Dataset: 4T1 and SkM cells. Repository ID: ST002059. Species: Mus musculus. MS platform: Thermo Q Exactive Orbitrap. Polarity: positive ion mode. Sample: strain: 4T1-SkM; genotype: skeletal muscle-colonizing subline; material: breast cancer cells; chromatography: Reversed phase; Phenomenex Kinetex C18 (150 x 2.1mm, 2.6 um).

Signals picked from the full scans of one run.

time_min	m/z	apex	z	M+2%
2.58	94.053	4.6e3	-	-
2.58	100.039	3.7e3	-	-
2.58	87.092	3.2e3	-	-
2.58	330.300	3.0e3	-	-
2.58	297.241	2.0e3	-	-
2.59	126.093	2.3e3	-	-
2.59	159.028	2.2e3	-	-
2.60	763.595	3.0e3	-	-
2.60	140.068	2.8e3	-	-
2.60	340.348	2.7e3	-	-
2.60	105.104	2.2e3	-	-
2.61	111.020	5.7e4	-	-
2.61	369.351	2.7e4	1	-
2.61	228.232	1.1e4	1	-
2.61	813.684	9.1e3	-	-
2.61	352.321	5.1e3	-	-
2.61	153.045	3.3e3	-	-
2.61	332.331	3.0e3	-	-
2.61	658.509	2.2e3	-	-
2.61	368.153	2.0e3	-	-
2.61	124.039	2.0e3	-	-
2.63	200.164	5.7e3	-	-
2.63	509.404	3.2e3	-	-
2.63	474.258	3.0e3	-	-
2.63	311.257	2.9e3	-	-
2.63	112.519	2.6e3	-	-
2.63	89.079	2.1e3	-	-
2.63	110.522	2.0e3	-	-
2.64	300.290	2.5e4	-	-
2.64	570.457	8.8e3	1	-
2.64	465.378	6.4e3	-	-
2.64	614.483	5.6e3	1	-
2.64	111.522	4.7e3	-	-
2.64	118.123	4.5e3	-	-
2.64	289.273	3.4e3	-	-
2.64	454.283	2.8e3	-	-
2.64	133.063	2.6e3	-	-
2.64	130.522	2.4e3	-	-
2.64	160.097	2.1e3	-	-
2.64	175.090	2.0e3	-	-
2.64	158.118	1.9e3	-	-
2.64	81.045	8.1e4	-	-
2.64	113.071	6.6e4	-	-
2.64	95.060	3.1e4	-	-
2.64	99.055	2.5e4	-	-
2.64	85.076	1.5e4	-	-
2.64	152.082	1.2e4	-	-
2.64	80.049	1.2e4	-	-
2.64	117.066	1.0e4	-	-
2.64	110.071	7.8e3	-	-
2.64	120.055	5.9e3	-	-
2.64	111.092	5.4e3	-	-
2.64	100.039	4.9e3	-	-
2.64	112.087	4.8e3	-	-
2.64	148.087	4.8e3	-	-
2.64	118.050	4.3e3	-	-
2.64	111.055	3.7e3	-	-
2.64	127.086	3.4e3	-	-
2.64	255.232	3.2e3	-	-
2.64	575.413	3.0e3	-	-
2.64	83.085	2.6e3	-	-
2.64	151.087	2.5e3	-	-
2.64	97.040	2.5e3	-	-
2.64	128.082	2.4e3	-	-
2.64	168.077	2.2e3	-	-
2.64	136.048	1.9e3	-	-
2.65	526.431	1.3e4	1	-
2.65	421.352	6.3e3	1	-
2.65	540.248	5.9e3	-	-
2.65	123.092	5.5e3	-	-
2.65	368.425	5.4e3	-	-
2.65	151.131	4.5e3	-	-
2.65	531.386	4.0e3	-	-
2.65	333.300	3.8e3	-	-
2.65	98.079	3.0e3	-	-
2.65	598.489	2.7e3	-	-
2.65	239.149	2.6e3	-	-
2.66	452.277	6.9e4	1	-
2.66	524.274	3.9e4	1	-
2.66	482.405	1.3e4	1	-
2.66	361.273	1.1e4	1	-
2.66	377.326	9.5e3	1	-
2.66	584.207	8.1e3	1	-
2.66	164.143	7.7e3	-	-
2.66	394.353	6.8e3	-	-
2.66	443.334	6.5e3	-	-
2.66	146.118	5.9e3	-	-
2.66	195.123	5.2e3	-	-
2.66	399.308	4.9e3	-	-
2.66	331.284	4.7e3	-	-
2.66	90.507	4.7e3	-	-
2.66	487.360	4.5e3	-	-
2.66	151.096	4.3e3	-	-
2.66	744.589	3.0e3	-	-
2.66	466.410	2.8e3	-	-
2.66	300.622	2.3e3	-	-
2.66	300.123	2.0e3	-	-
2.67	530.287	1.6e4	1	-
2.67	438.379	1.2e4	-	-
2.67	602.217	6.2e3	-	-
2.67	279.610	6.0e3	-	-
2.67	280.109	5.0e3	-	-
2.67	350.326	3.2e3	-	-
2.67	85.061	2.9e3	-	-
2.67	492.302	2.4e3	-	-
2.67	546.256	2.3e3	-	-
2.67	749.531	2.2e3	-	-
2.67	624.200	2.0e3	-	-
2.67	195.993	2.0e3	-	-
2.68	136.076	2.6e3	-	-
2.69	91.006	8.4e3	-	-
2.69	355.282	3.5e3	-	-
2.69	89.060	3.3e3	-	-
2.69	405.204	2.6e3	-	-
2.69	195.088	2.2e3	-	-
2.69	357.300	1.4e4	-	-
2.69	339.289	6.6e3	-	-
2.71	142.967	2.8e3	-	-
2.72	112.020	1.9e4	-	-
2.72	540.308	5.3e3	-	-
2.72	133.033	4.6e3	-	-
2.72	206.886	2.4e3	-	-
2.72	296.295	2.0e3	-	-
2.73	255.645	6.8e3	-	-
2.74	331.284	4.9e3	-	-
2.74	164.136	4.6e3	-	-
2.75	372.311	3.5e3	-	-
2.75	73.028	2.0e3	-	-
2.75	179.093	7.7e3	-	-
2.75	200.972	2.7e3	-	-
2.76	556.303	5.7e3	-	-
2.76	112.519	3.1e3	-	-
2.76	763.596	2.3e3	-	-
2.77	731.605	6.3e3	-	-
2.77	304.300	5.6e3	-	-
2.77	182.962	4.0e3	-	-
2.77	387.289	3.3e3	-	-
2.77	318.300	3.2e3	-	-
2.77	98.919	3.0e3	-	-
2.77	91.504	2.6e3	-	-
2.77	258.279	2.3e3	-	-
2.78	270.279	5.4e3	-	-
2.78	198.128	3.4e3	-	-
2.78	328.167	3.0e3	-	-
2.78	145.170	2.3e3	-	-
2.78	286.907	2.1e3	-	-
2.79	528.308	3.2e5	1	6
2.79	256.263	5.1e4	1	-
2.79	550.290	1.8e4	1	-
2.79	178.991	8.3e3	-	-
2.79	610.223	4.9e3	1	-
2.79	133.033	4.2e3	-	-
2.79	273.167	3.6e3	-	-
2.79	133.063	3.2e3	-	-
2.79	292.617	2.8e3	-	-
2.79	490.292	2.7e3	-	-
2.79	152.022	2.6e3	-	-
2.79	281.247	2.1e3	-	-
2.79	566.264	2.0e3	-	-
2.79	185.092	2.0e3	-	-
2.79	171.077	1.9e3	-	-
2.80	540.446	4.0e3	-	-
2.80	186.185	2.2e3	-	-
2.80	254.248	2.1e3	-	-
2.80	193.965	2.0e3	-	-
2.80	247.166	2.0e3	-	-
2.81	736.575	4.0e3	-	-
2.81	783.569	2.1e3	-	-
2.81	114.893	2.1e3	-	-
2.81	282.279	2.2e4	1	-
2.81	452.394	4.5e3	-	-
2.81	457.350	4.4e3	-	-
2.81	496.420	4.1e3	-	-
2.81	259.151	3.1e3	-	-
2.81	293.116	2.2e3	-	-
2.81	175.002	2.1e3	-	-
2.81	333.204	2.1e3	-	-
2.82	84.057	2.5e4	-	-
2.82	475.325	1.4e4	-	-
2.82	435.367	2.9e3	-	-
2.82	377.212	2.2e3	-	-
2.82	758.568	2.1e3	-	-
2.83	287.140	4.5e3	-	-
2.83	285.221	3.5e3	-	-
2.83	85.067	3.3e3	-	-
2.83	327.933	2.1e3	-	-
2.84	202.086	2.4e3	-	-
2.85	478.292	2.3e4	1	-
2.85	516.308	4.9e3	-	-
2.85	500.275	2.5e3	-	-
2.85	747.608	2.4e3	-	-
2.85	501.376	2.3e3	-	-
2.85	166.086	2.0e3	-	-
2.86	90.977	4.5e4	-	-
2.86	122.924	2.3e4	-	-
2.86	84.057	2.2e4	-	-
2.86	106.951	2.1e4	-	-
2.86	132.003	1.2e4	-	-
2.86	112.896	8.3e3	-	-
2.86	74.071	8.0e3	-	-
2.86	96.922	7.9e3	-	-
2.86	174.938	6.8e3	-	-
2.86	281.165	6.2e3	-	-
2.86	112.087	4.9e3	-	-
2.86	224.992	3.7e3	-	-
2.86	232.897	3.7e3	-	-
2.86	129.139	2.4e3	-	-
2.86	99.092	2.3e3	-	-
2.86	112.519	2.3e3	-	-
2.86	165.983	2.2e3	-	-
2.86	408.368	9.6e3	-	-
2.86	90.507	6.2e3	-	-
2.86	168.077	2.2e3	-	-
2.86	72.044	2.2e3	-	-
2.86	355.321	2.0e3	-	-
2.87	391.341	2.7e4	1	-
2.87	413.323	1.2e4	-	-
2.87	173.133	9.0e3	-	-
2.87	354.337	3.8e3	-	-
2.87	336.326	2.0e3	-	-
2.88	226.180	4.3e4	1	-
2.88	209.154	1.4e4	-	-
2.88	393.206	1.3e4	-	-
2.88	198.185	7.0e3	-	-
2.88	208.170	5.8e3	-	-
2.88	211.169	2.3e3	-	-
2.88	227.163	2.2e3	-	-
2.89	366.373	1.9e4	1	-
2.90	80.948	9.2e3	-	-
2.90	84.911	2.5e3	-	-
2.90	91.505	2.2e3	-	-
2.90	97.040	2.1e3	-	-
2.90	172.956	2.0e3	-	-
2.90	113.034	2.0e3	-	-
2.90	284.295	2.0e3	-	-
2.91	90.977	4.0e4	-	-
2.91	84.057	2.2e4	1	-
2.91	106.951	2.0e4	-	-
2.91	417.357	1.1e4	1	-
2.91	132.003	1.1e4	-	-
2.91	91.006	1.0e4	-	-
2.91	439.339	4.6e3	-	-
2.91	106.039	3.2e3	-	-
2.91	84.066	3.0e3	-	-
2.91	192.138	2.0e3	-	-
2.92	234.170	4.3e3	-	-
2.92	119.090	2.6e3	-	-
2.92	128.082	2.4e3	-	-
2.92	85.076	2.3e3	-	-
2.93	228.196	9.4e4	1	-
2.93	244.191	6.0e4	1	-
2.93	226.180	4.3e4	1	-
2.93	209.154	2.0e4	-	-
2.93	198.185	1.0e4	-	-
2.93	173.133	8.2e3	-	-
2.93	208.170	6.4e3	-	-
2.93	431.384	6.2e3	-	-
2.93	209.177	5.6e3	-	-
2.93	181.159	5.5e3	-	-
2.93	193.159	4.1e3	-	-
2.93	133.033	3.7e3	-	-
2.93	424.282	3.4e3	-	-
2.93	175.148	2.5e3	-	-
2.93	340.348	2.4e3	-	-
2.94	85.040	2.1e4	-	-
2.94	179.093	1.3e4	-	-
2.94	191.143	7.3e3	-	-
2.94	163.148	6.4e3	-	-
2.94	140.082	4.7e3	-	-
2.95	134.530	2.4e3	-	-
2.96	473.251	3.1e3	-	-
2.96	247.166	2.6e3	-	-
2.96	112.519	2.4e3	-	-
2.96	136.048	2.4e3	-	-
2.96	307.167	2.3e3	-	-
2.96	297.242	2.1e3	-	-
2.96	127.123	2.0e3	-	-
2.97	283.263	3.2e3	-	-
2.97	121.023	2.7e3	-	-
2.98	233.078	5.6e3	-	-
2.98	378.900	2.6e3	-	-
2.98	333.204	2.1e3	-	-
2.98	159.970	2.0e3	-	-
2.99	226.159	4.1e3	-	-
2.99	554.323	2.0e3	-	-
2.99	130.065	1.9e3	-	-
3.00	224.992	2.7e3	-	-
3.00	272.222	2.0e3	-	-
3.01	375.214	3.7e4	1	-
3.01	136.022	3.1e4	-	-
3.01	187.126	1.2e4	-	-
3.01	360.244	9.4e3	-	-
3.01	93.057	5.2e3	-	-
3.01	349.177	3.2e3	-	-
3.01	492.302	2.8e3	-	-
3.01	216.923	2.0e3	-	-
3.02	88.112	1.9e4	-	-
3.02	378.321	1.5e4	1	-
3.02	98.071	3.6e3	-	-
3.02	815.695	2.6e3	-	-
3.02	167.101	2.1e3	-	-
3.02	178.036	2.1e3	-	-
3.03	328.321	9.9e3	-	-
3.03	384.347	5.0e3	-	-
3.03	199.990	2.3e3	-	-
3.03	239.149	2.2e3	-	-
3.03	134.530	2.1e3	-	-
3.03	83.085	2.0e3	-	-
3.04	146.081	3.7e3	-	-
3.04	137.025	2.9e3	-	-
3.04	194.154	2.0e3	-	-
3.05	409.183	4.8e4	1	17
3.05	172.115	1.5e4	-	-
3.05	91.006	1.0e4	-	-
3.05	471.105	6.7e3	-	-
3.05	355.322	2.3e3	-	-
3.06	310.310	8.4e3	1	-
3.06	172.152	7.4e3	-	-
3.07	74.060	3.2e4	-	-
3.07	112.896	7.7e3	-	-
3.07	410.848	3.7e3	-	-
3.07	254.190	3.4e3	-	-
3.07	394.874	3.3e3	-	-
3.07	335.198	3.3e3	-	-
3.07	462.861	2.8e3	-	-
3.07	198.017	2.2e3	-	-
3.08	100.076	6.3e4	-	-
3.08	111.522	5.2e3	-	-
3.08	85.067	2.3e3	-	-
3.09	87.055	1.6e4	-	-
3.09	91.006	8.0e3	-	-
3.09	102.075	3.6e4	-	-
3.09	505.311	4.5e3	-	-
3.09	453.167	2.1e3	-	-
3.10	248.656	3.3e3	-	-
3.11	200.165	1.9e3	-	-
3.12	85.040	1.6e4	-	-
3.12	475.325	1.3e4	-	-
3.12	491.299	1.0e4	-	-
3.12	179.093	9.2e3	-	-
3.12	94.053	6.5e3	-	-
3.12	112.063	5.6e3	-	-
3.12	227.175	5.1e3	-	-
3.12	151.087	2.3e3	-	-
3.12	214.150	2.2e3	-	-
3.13	504.308	1.3e4	-	-
3.13	256.263	6.2e3	-	-
3.13	233.111	4.7e3	-	-
3.13	332.331	2.2e3	-	-
3.14	190.912	6.6e3	-	-
3.14	269.661	6.2e3	2	-
3.15	79.990	2.2e4	-	-
3.15	143.118	4.5e3	-	-
3.15	359.315	4.5e3	-	-
3.15	422.347	4.2e3	-	-
3.15	274.216	3.2e3	-	-
3.15	89.071	2.2e3	-	-
3.15	85.076	2.2e3	-	-
3.15	84.057	1.7e4	-	-
3.15	556.442	4.1e3	-	-
3.15	247.166	2.2e3	-	-
3.16	165.114	1.9e3	-	-
3.17	354.319	7.8e3	1	-
3.17	342.336	3.8e3	-	-
3.17	134.096	2.9e3	-	-
3.17	224.992	2.4e3	-	-
3.17	466.292	2.3e3	-	-
3.18	146.980	1.2e5	-	-
3.18	359.240	3.1e4	-	-
3.18	326.887	4.4e3	-	-
3.18	457.276	3.7e3	-	-
3.18	319.224	3.5e3	-	-
3.18	321.146	2.7e3	-	-
3.18	144.102	2.6e3	-	-
3.18	125.107	2.3e3	-	-
3.18	128.082	2.0e3	-	-
3.18	192.138	2.0e3	-	-
3.18	138.017	2.0e3	-	-
3.19	137.046	1.2e4	-	-
3.19	145.986	1.2e4	-	-
3.19	74.071	8.1e3	-	-
3.19	164.144	7.7e3	-	-
3.19	91.006	7.3e3	-	-
3.19	155.154	5.2e3	-	-
3.19	81.988	3.6e3	-	-
3.19	105.954	3.5e3	-	-
3.19	199.991	2.5e3	-	-
3.19	128.143	2.3e3	-	-
3.20	162.128	2.2e3	-	-
3.20	766.536	2.0e3	-	-
3.20	478.292	2.0e3	-	-
3.21	334.295	7.9e4	-	-
3.21	109.522	3.4e3	-	-
3.21	112.519	3.0e3	-	-
3.21	250.159	2.0e3	-	-
3.22	126.093	2.4e3	-	-
3.22	171.186	2.4e3	-	-
3.23	91.006	7.8e3	-	-
3.23	476.328	5.0e3	-	-
3.23	245.136	2.5e3	-	-
